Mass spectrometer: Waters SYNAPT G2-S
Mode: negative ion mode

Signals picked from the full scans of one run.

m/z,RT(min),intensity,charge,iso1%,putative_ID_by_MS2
736.752,13.15,3.8e3,1,15,
652.791,13.15,3.8e3,1,13,
804.738,13.15,3.5e3,1,22,
820.713,13.15,3.5e3,1,22,
584.803,13.15,3.1e3,-,-,
752.724,13.15,2.6e3,1,20,
112.986,13.23,1.7e4,-,-,
332.921,13.23,8.4e3,1,6,
484.869,13.23,5.2e3,1,10,
788.764,13.23,4.9e3,1,18,
568.830,13.23,4.6e3,1,9,
636.817,13.23,4.4e3,-,-,
416.882,13.23,4.0e3,1,9,
720.778,13.23,3.6e3,1,18,
180.973,13.29,6.7e3,1,4,
400.908,13.29,5.5e3,-,-,
552.856,13.29,4.7e3,-,-,
772.791,13.29,3.9e3,-,-,
704.804,13.29,3.3e3,-,-,
840.779,13.29,2.8e3,-,-,
756.818,13.29,2.1e3,-,-,
238.931,13.29,1.3e3,-,-,
421.225,13.35,2.9e4,1,23,
489.212,13.35,3.6e3,-,-,
325.184,13.43,6.4e3,1,22,C18H29O3S-
190.928,13.43,4.5e3,-,-,
187.942,13.43,4.2e3,-,-,
192.929,13.43,3.5e3,-,-,
231.932,13.43,2.1e3,-,-,
102.933,13.43,1.4e3,-,-,
116.929,13.49,9.6e3,-,-,
397.226,13.49,2.6e3,-,-,
146.938,13.49,2.3e3,-,-,
125.873,13.57,6.3e3,-,-,
127.870,13.57,4.4e3,-,-,
135.902,13.57,2.2e3,-,-,
221.842,13.57,1.8e3,-,-,
280.621,13.57,1.8e3,-,-,
170.833,13.57,1.7e3,-,-,
185.884,13.57,1.6e3,-,-,
342.824,13.57,1.5e3,-,-,
173.871,13.57,1.3e3,-,-,
229.873,13.57,1.3e3,-,-,
145.931,13.62,2.3e4,-,-,
235.926,13.62,1.0e4,1,10,
101.941,13.62,6.8e3,-,-,
262.857,13.62,2.9e3,-,-,
350.856,13.62,1.3e3,-,-,
225.897,13.62,1.3e3,-,-,
352.852,13.70,8.4e3,1,11,
420.839,13.70,3.7e3,1,11,
151.923,13.70,3.5e3,-,-,
356.829,13.70,2.7e3,1,13,
143.935,13.70,1.4e3,-,-,
424.817,13.76,1.9e3,1,15,
